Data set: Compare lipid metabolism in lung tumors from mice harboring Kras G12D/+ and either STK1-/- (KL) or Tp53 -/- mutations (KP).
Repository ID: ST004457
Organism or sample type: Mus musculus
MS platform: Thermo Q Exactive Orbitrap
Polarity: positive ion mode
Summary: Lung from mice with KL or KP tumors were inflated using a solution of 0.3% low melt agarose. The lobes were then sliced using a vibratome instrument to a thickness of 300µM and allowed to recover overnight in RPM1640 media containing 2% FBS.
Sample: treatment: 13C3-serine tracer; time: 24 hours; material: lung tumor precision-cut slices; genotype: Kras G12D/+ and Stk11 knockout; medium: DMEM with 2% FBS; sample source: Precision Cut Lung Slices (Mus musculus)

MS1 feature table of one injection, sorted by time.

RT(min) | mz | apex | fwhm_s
15.86 | 813.699 | 8.1e5 | 5
15.86 | 580.529 | 6.4e5 | 26
15.87 | 815.700 | 5.8e6 | 2
15.87 | 813.683 | 5.4e6 | 2
15.87 | 761.588 | 2.1e6 | 3
15.87 | 811.668 | 1.8e6 | 2
15.87 | 720.590 | 1.7e6 | 2
15.87 | 806.569 | 1.5e6 | 11
15.87 | 577.519 | 1.4e6 | 32
15.87 | 810.600 | 1.3e6 | 2
15.87 | 703.574 | 1.3e6 | 2
15.87 | 648.628 | 1.3e6 | 2
15.87 | 678.506 | 1.1e6 | 4
15.87 | 704.522 | 1.0e6 | 2
15.87 | 719.577 | 9.7e5 | 2
15.87 | 786.600 | 9.3e5 | 8
15.87 | 601.519 | 8.1e5 | 10
15.87 | 634.639 | 6.9e5 | 17
15.87 | 768.589 | 6.3e5 | 4
15.87 | 788.616 | 5.8e5 | 4
15.88 | 896.710 | 2.4e6 | 23
15.88 | 848.735 | 1.7e6 | 5
15.88 | 1451.995 | 8.2e5 | 9
15.88 | 713.568 | 7.9e5 | 7
15.88 | 1474.980 | 6.6e5 | 8
15.90 | 827.712 | 6.1e5 | 18
15.91 | 893.699 | 2.0e6 | 21
15.91 | 1469.021 | 1.4e6 | 9
15.91 | 936.832 | 1.2e6 | 23
15.91 | 906.795 | 9.4e5 | 14
15.91 | 918.805 | 5.8e5 | 20
15.92 | 881.738 | 6.4e6 | 20
15.92 | 887.819 | 5.6e6 | 19
15.92 | 884.809 | 4.7e6 | 17
15.92 | 714.603 | 4.0e6 | 6
15.92 | 1016.770 | 2.9e6 | 10
15.92 | 974.807 | 2.3e6 | 19
15.92 | 891.833 | 1.8e6 | 18
15.92 | 670.597 | 1.7e6 | 9
15.92 | 950.807 | 1.6e6 | 25
15.92 | 897.713 | 1.5e6 | 19
15.92 | 599.503 | 1.1e6 | 17
15.92 | 895.846 | 8.5e5 | 16
15.92 | 979.823 | 8.2e5 | 15
15.92 | 898.856 | 7.5e5 | 15
15.92 | 1473.977 | 6.4e5 | 8
15.92 | 652.623 | 6.1e5 | 8
15.93 | 886.816 | 4.2e6 | 19
15.93 | 938.838 | 1.1e6 | 24
15.93 | 901.866 | 8.3e5 | 16
15.94 | 881.800 | 2.9e6 | 19
15.94 | 914.794 | 7.8e5 | 25
15.94 | 930.750 | 5.8e6 | 25
15.94 | 928.805 | 4.9e6 | 24
15.94 | 1019.780 | 3.9e6 | 10
15.94 | 928.743 | 3.2e6 | 21
15.94 | 880.795 | 2.8e6 | 19
15.94 | 810.718 | 2.5e6 | 8
15.94 | 947.770 | 2.2e6 | 25
15.94 | 1000.815 | 1.5e6 | 16
15.94 | 934.825 | 1.1e6 | 23
15.94 | 932.819 | 9.8e5 | 18
15.94 | 936.765 | 9.2e5 | 13
15.94 | 955.806 | 8.6e5 | 16
15.95 | 885.813 | 4.9e6 | 19
15.95 | 889.826 | 3.9e6 | 18
15.95 | 882.803 | 3.8e6 | 18
15.95 | 882.741 | 2.0e6 | 22
15.95 | 899.860 | 1.1e6 | 18
15.95 | 931.815 | 8.9e5 | 18
15.95 | 841.729 | 6.2e5 | 6
15.96 | 996.801 | 4.6e6 | 16
15.96 | 888.823 | 3.5e6 | 17
15.96 | 824.655 | 3.0e6 | 9
15.96 | 944.760 | 2.3e6 | 23
15.96 | 759.632 | 1.4e6 | 9
15.97 | 942.754 | 7.1e6 | 23
15.97 | 946.767 | 5.7e6 | 24
15.97 | 883.806 | 4.1e6 | 19
15.97 | 999.811 | 2.3e6 | 17
15.97 | 937.835 | 1.9e6 | 23
15.97 | 915.795 | 5.5e5 | 13
15.98 | 897.853 | 9.9e5 | 18
15.98 | 941.848 | 8.8e5 | 20
15.98 | 967.817 | 6.1e5 | 28
15.99 | 758.629 | 3.1e6 | 8
15.99 | 905.790 | 1.5e6 | 16
15.99 | 902.779 | 1.2e6 | 14
15.99 | 886.749 | 1.0e6 | 7
15.99 | 744.650 | 9.9e5 | 8
15.99 | 518.368 | 7.1e5 | 151
15.99 | 960.764 | 7.1e5 | 7
16.00 | 946.726 | 1.6e6 | 37
16.00 | 813.684 | 3.9e6 | 2
16.00 | 811.669 | 1.1e6 | 2
16.00 | 704.523 | 9.3e5 | 2
16.00 | 678.506 | 7.1e5 | 3
16.00 | 623.503 | 6.2e5 | 7
16.00 | 801.697 | 5.7e5 | 6
16.01 | 930.811 | 6.7e5 | 25
16.02 | 887.754 | 7.8e5 | 14
16.03 | 927.741 | 4.6e6 | 21
16.03 | 935.828 | 1.8e6 | 25
16.03 | 894.703 | 1.3e6 | 20
16.03 | 860.734 | 8.8e5 | 12
16.03 | 950.718 | 7.6e5 | 23
16.04 | 842.723 | 7.1e6 | 14
16.04 | 943.757 | 4.9e6 | 22
16.04 | 931.754 | 3.3e6 | 25
16.04 | 933.822 | 1.5e6 | 23
16.04 | 721.653 | 1.4e6 | 9
16.04 | 838.751 | 1.3e6 | 9
16.04 | 943.716 | 1.2e6 | 22
16.05 | 929.746 | 1.2e6 | 22
16.07 | 720.650 | 2.6e6 | 10
16.07 | 912.765 | 1.2e6 | 15
16.07 | 834.718 | 1.5e6 | 9
16.07 | 685.612 | 7.8e5 | 8
16.07 | 948.772 | 5.8e5 | 20
16.09 | 799.680 | 5.8e5 | 8
16.11 | 835.722 | 8.7e5 | 9
16.11 | 793.612 | 6.7e5 | 5
16.12 | 734.629 | 2.7e6 | 10
16.12 | 780.743 | 1.0e6 | 14
16.13 | 668.682 | 2.9e6 | 7
16.14 | 666.675 | 2.7e6 | 7
16.14 | 696.613 | 9.8e5 | 11
16.14 | 869.810 | 6.6e5 | 14
16.14 | 728.634 | 1.3e6 | 7
16.14 | 690.603 | 9.9e5 | 8
16.15 | 667.679 | 2.4e6 | 6
16.16 | 699.595 | 1.5e6 | 8
16.16 | 804.744 | 5.8e5 | 21
16.18 | 856.766 | 2.4e6 | 17
16.18 | 860.715 | 8.1e5 | 13
16.18 | 867.803 | 7.2e5 | 13
16.18 | 936.764 | 7.1e5 | 9
16.19 | 749.547 | 1.4e6 | 7
16.19 | 870.780 | 9.4e5 | 16
16.19 | 838.737 | 5.6e5 | 12
16.20 | 857.769 | 2.3e6 | 18
16.20 | 509.493 | 9.6e5 | 17
16.20 | 586.540 | 8.9e5 | 3
16.20 | 648.628 | 8.5e5 | 3
16.20 | 678.506 | 5.6e5 | 4
16.21 | 865.794 | 8.5e5 | 20
16.21 | 866.799 | 8.4e5 | 15
16.21 | 995.329 | 6.7e5 | 5
16.21 | 874.696 | 7.4e5 | 12
16.21 | 910.748 | 6.5e5 | 9
16.21 | 994.330 | 5.8e5 | 7
16.21 | 895.805 | 5.5e5 | 15
16.22 | 836.734 | 2.5e6 | 13
16.22 | 878.870 | 2.2e6 | 15
16.22 | 1683.520 | 1.3e6 | 14
16.23 | 872.710 | 3.4e6 | 21
16.23 | 859.714 | 1.3e6 | 16
16.23 | 1687.472 | 7.9e5 | 14
16.23 | 813.735 | 7.6e5 | 8
16.23 | 1690.483 | 7.4e5 | 14
16.24 | 875.760 | 9.1e5 | 7
16.25 | 893.801 | 1.7e6 | 19
16.25 | 1685.526 | 9.8e5 | 14
16.25 | 877.767 | 6.8e5 | 10
16.26 | 858.802 | 7.1e6 | 18
16.26 | 873.853 | 4.4e6 | 17
16.26 | 877.866 | 4.2e6 | 15
16.26 | 578.513 | 3.4e6 | 18
16.26 | 879.873 | 2.8e6 | 16
16.26 | 869.699 | 1.9e6 | 18
16.26 | 888.764 | 1.7e6 | 12
16.26 | 881.880 | 1.6e6 | 17
16.26 | 812.733 | 1.4e6 | 7
16.26 | 873.693 | 1.2e6 | 26
16.26 | 866.769 | 1.2e6 | 19
16.27 | 575.503 | 2.8e6 | 18
16.27 | 872.849 | 2.6e6 | 16
16.27 | 876.703 | 2.2e6 | 12
16.27 | 554.513 | 1.8e6 | 17
16.27 | 873.712 | 1.8e6 | 18
16.27 | 1688.475 | 7.7e5 | 14
16.27 | 892.676 | 6.9e5 | 13
16.28 | 876.764 | 5.7e5 | 9
16.28 | 857.799 | 7.1e6 | 19
16.28 | 868.836 | 3.3e6 | 16
16.28 | 874.757 | 1.8e6 | 13
16.28 | 870.702 | 1.3e6 | 15
16.28 | 880.877 | 1.1e6 | 17
16.28 | 894.803 | 8.7e5 | 19
16.29 | 876.863 | 2.8e6 | 16
16.29 | 858.742 | 2.2e6 | 20
16.29 | 1682.516 | 1.0e6 | 15
16.29 | 833.734 | 9.4e5 | 14
16.29 | 880.775 | 8.9e5 | 20
16.29 | 879.779 | 8.1e5 | 14
16.29 | 1691.486 | 6.9e5 | 15
16.29 | 555.516 | 5.9e5 | 17
16.30 | 1686.530 | 1.2e6 | 11
16.30 | 867.773 | 6.7e5 | 19
16.31 | 700.657 | 1.7e6 | 6
16.34 | 622.649 | 2.7e6 | 7
16.34 | 570.524 | 2.5e6 | 7
16.34 | 890.793 | 8.8e5 | 21
16.35 | 811.757 | 5.7e5 | 18
16.36 | 815.700 | 6.2e6 | 2
16.36 | 760.585 | 4.8e6 | 2
16.36 | 551.503 | 3.5e6 | 15
16.36 | 650.644 | 2.7e6 | 2
16.36 | 811.668 | 2.5e6 | 3
16.36 | 718.574 | 2.1e6 | 2
16.36 | 720.590 | 1.6e6 | 3
16.36 | 704.522 | 1.4e6 | 3
16.36 | 810.601 | 1.3e6 | 2
16.36 | 730.538 | 1.2e6 | 2
16.36 | 768.553 | 1.1e6 | 3
16.36 | 703.574 | 1.1e6 | 2
16.36 | 756.551 | 1.1e6 | 2
16.36 | 653.664 | 1.1e6 | 2
16.36 | 633.637 | 1.0e6 | 2
16.36 | 786.601 | 9.6e5 | 2
16.36 | 655.670 | 8.8e5 | 2
16.36 | 830.723 | 8.2e5 | 13
16.36 | 788.617 | 7.8e5 | 2
16.36 | 725.530 | 7.7e5 | 2
16.36 | 708.544 | 7.5e5 | 2
16.36 | 634.640 | 6.8e5 | 2
16.36 | 768.590 | 6.7e5 | 2
16.36 | 726.543 | 6.4e5 | 5
16.36 | 603.534 | 5.7e5 | 5
16.36 | 720.554 | 5.6e5 | 4
16.37 | 813.765 | 9.5e5 | 16
16.37 | 716.618 | 7.6e5 | 12
16.38 | 864.764 | 1.3e6 | 29
16.38 | 658.647 | 6.2e5 | 7
16.41 | 810.755 | 1.2e6 | 17
16.43 | 933.731 | 8.8e5 | 15
16.43 | 746.665 | 6.2e5 | 9
16.44 | 998.729 | 6.7e5 | 16
16.45 | 998.789 | 1.4e6 | 13
16.45 | 611.597 | 1.2e6 | 6
16.45 | 942.694 | 6.0e5 | 12
16.46 | 874.725 | 3.1e6 | 14
16.46 | 838.751 | 1.2e6 | 8
16.46 | 593.586 | 1.0e6 | 6
16.46 | 1016.708 | 5.6e5 | 13
16.47 | 1000.735 | 1.8e6 | 13
16.47 | 722.629 | 6.0e5 | 20
16.48 | 589.516 | 1.8e6 | 7
16.48 | 926.719 | 1.8e6 | 17
16.48 | 923.709 | 1.5e6 | 16
16.49 | 997.726 | 9.4e5 | 14
16.50 | 839.754 | 7.0e5 | 9
16.50 | 934.734 | 6.7e5 | 13
16.50 | 876.732 | 6.3e5 | 11
16.51 | 924.773 | 1.1e6 | 29
16.51 | 910.787 | 6.2e5 | 14
16.52 | 951.724 | 1.0e6 | 13
16.53 | 712.602 | 1.4e6 | 15
16.54 | 850.758 | 2.5e6 | 12
16.54 | 862.749 | 2.1e6 | 10
16.55 | 852.704 | 2.8e6 | 14
16.55 | 950.720 | 1.3e6 | 13
16.55 | 925.875 | 7.5e5 | 14
16.55 | 948.775 | 8.0e5 | 9
16.56 | 908.819 | 1.4e6 | 24
16.56 | 689.568 | 8.2e5 | 7
16.56 | 713.605 | 7.7e5 | 13
16.56 | 868.680 | 7.7e5 | 14
16.57 | 853.768 | 1.4e6 | 10
16.57 | 853.707 | 1.3e6 | 12
16.57 | 857.781 | 9.9e5 | 12
16.57 | 852.766 | 9.2e5 | 6
16.57 | 947.710 | 7.1e5 | 13
16.57 | 601.519 | 6.7e5 | 14
16.57 | 856.778 | 6.3e5 | 8
16.57 | 919.856 | 6.0e5 | 12
16.58 | 849.695 | 1.8e6 | 15
16.58 | 923.868 | 6.2e5 | 14
16.58 | 1152.856 | 5.5e5 | 5
16.59 | 947.770 | 3.7e6 | 14
16.59 | 1002.830 | 8.9e5 | 31
16.59 | 927.881 | 5.7e5 | 14
16.60 | 913.835 | 3.7e6 | 19
16.60 | 809.733 | 2.4e6 | 13
16.60 | 913.795 | 9.4e5 | 17
16.61 | 1128.315 | 3.0e6 | 8
16.61 | 905.808 | 2.2e6 | 19
16.61 | 917.849 | 1.7e6 | 17
16.61 | 670.634 | 1.3e6 | 8
16.61 | 943.816 | 8.6e5 | 23
16.62 | 1129.316 | 3.5e6 | 7
16.62 | 806.723 | 1.7e6 | 15
16.62 | 908.757 | 1.6e6 | 25
16.62 | 635.597 | 1.5e6 | 8
16.63 | 907.815 | 1.6e6 | 18
16.63 | 918.853 | 7.0e5 | 16
16.63 | 1000.824 | 6.7e5 | 21
16.64 | 775.731 | 6.2e6 | 13
16.64 | 911.828 | 3.1e6 | 20
16.64 | 909.822 | 2.2e6 | 20
16.64 | 797.804 | 1.5e6 | 12
16.64 | 810.736 | 1.3e6 | 13
16.65 | 546.524 | 4.3e6 | 7
16.65 | 793.791 | 2.3e6 | 12
16.65 | 956.766 | 1.6e6 | 20
16.65 | 916.845 | 1.4e6 | 18
16.65 | 799.811 | 1.1e6 | 13
16.65 | 807.726 | 1.0e6 | 15
16.66 | 529.498 | 4.2e6 | 7
16.66 | 922.726 | 2.2e6 | 20
16.66 | 998.817 | 1.6e6 | 31
16.66 | 1001.826 | 1.4e6 | 37
16.66 | 776.673 | 1.4e6 | 12
16.66 | 803.825 | 9.2e5 | 12
16.67 | 777.737 | 5.6e6 | 13
16.67 | 781.751 | 5.4e6 | 13
16.67 | 785.764 | 3.8e6 | 12
16.67 | 789.777 | 3.1e6 | 13
16.67 | 795.797 | 1.8e6 | 13
16.67 | 953.757 | 1.3e6 | 27
16.67 | 798.807 | 8.9e5 | 10
16.67 | 773.663 | 7.7e5 | 10
16.67 | 526.482 | 6.0e5 | 10
16.68 | 931.806 | 1.3e6 | 18
16.68 | 794.794 | 1.3e6 | 13
16.69 | 802.822 | 5.9e5 | 12
16.69 | 774.727 | 4.8e6 | 13
16.69 | 796.801 | 1.1e6 | 12
16.70 | 923.729 | 1.1e6 | 19
16.70 | 814.446 | 7.2e5 | 7
16.71 | 950.808 | 5.7e6 | 24
16.71 | 900.744 | 9.0e5 | 17
16.71 | 944.819 | 5.9e5 | 19
16.71 | 1003.835 | 5.8e5 | 25
16.72 | 907.754 | 4.5e6 | 25
16.72 | 919.716 | 1.5e6 | 23
16.72 | 905.747 | 1.4e6 | 26
16.74 | 628.623 | 1.2e6 | 7
16.74 | 593.586 | 1.1e6 | 7
16.74 | 611.597 | 1.0e6 | 7
16.75 | 696.649 | 3.2e6 | 9
16.75 | 841.768 | 1.1e6 | 10
16.75 | 908.791 | 8.5e5 | 7
16.75 | 786.650 | 7.8e5 | 9
16.76 | 903.741 | 6.1e6 | 28
16.76 | 784.644 | 5.1e6 | 9
16.76 | 740.618 | 1.1e6 | 6
16.76 | 954.759 | 9.1e5 | 20
16.76 | 940.810 | 6.9e5 | 20
16.76 | 661.613 | 1.7e6 | 10
16.77 | 840.765 | 1.9e6 | 9
16.78 | 904.744 | 3.5e6 | 28
16.78 | 785.648 | 2.7e6 | 10
16.78 | 928.795 | 8.4e5 | 15
16.78 | 918.695 | 6.2e5 | 23
16.79 | 977.758 | 1.1e6 | 16
16.79 | 920.720 | 1.0e6 | 23
16.82 | 974.808 | 4.5e6 | 19
16.82 | 978.761 | 8.0e5 | 20
16.83 | 681.694 | 6.6e6 | 8
16.83 | 680.691 | 5.8e6 | 7
16.83 | 980.766 | 7.0e5 | 16
16.83 | 704.679 | 6.4e5 | 7
16.84 | 724.717 | 5.5e5 | 9
16.85 | 976.735 | 2.4e6 | 25
16.85 | 902.721 | 2.0e6 | 27
16.85 | 977.819 | 1.8e6 | 19
16.85 | 973.724 | 1.6e6 | 24
16.85 | 864.766 | 1.6e6 | 17
16.85 | 829.727 | 8.8e5 | 19
16.86 | 899.710 | 1.3e6 | 27
16.86 | 992.709 | 8.7e5 | 23
16.86 | 989.699 | 6.6e5 | 19
16.87 | 638.587 | 5.9e5 | 12
16.89 | 865.699 | 6.2e5 | 11
16.90 | 863.691 | 2.6e6 | 15
16.90 | 885.673 | 7.5e5 | 13
16.90 | 931.759 | 5.5e5 | 14
16.92 | 572.540 | 7.9e5 | 10
16.93 | 864.695 | 1.7e6 | 13
16.93 | 505.498 | 8.4e5 | 13
16.93 | 886.677 | 5.6e5 | 10
16.93 | 654.639 | 5.6e5 | 8
16.94 | 522.524 | 1.3e6 | 8
16.94 | 812.733 | 1.2e6 | 7
16.94 | 656.618 | 6.5e5 | 9
16.96 | 859.749 | 9.8e5 | 26
16.96 | 959.746 | 9.0e5 | 19
16.98 | 957.800 | 1.1e6 | 17
16.99 | 1018.785 | 1.3e6 | 14
17.00 | 1021.795 | 1.8e6 | 15
17.01 | 841.801 | 3.4e6 | 16
17.01 | 770.664 | 7.9e5 | 8
17.01 | 1429.857 | 7.9e5 | 59
17.01 | 934.768 | 7.4e5 | 14
17.02 | 1019.788 | 1.0e6 | 14
17.02 | 900.714 | 8.2e5 | 25
17.03 | 973.785 | 3.8e6 | 27
17.03 | 760.644 | 4.1e6 | 11
17.03 | 647.573 | 2.1e6 | 19
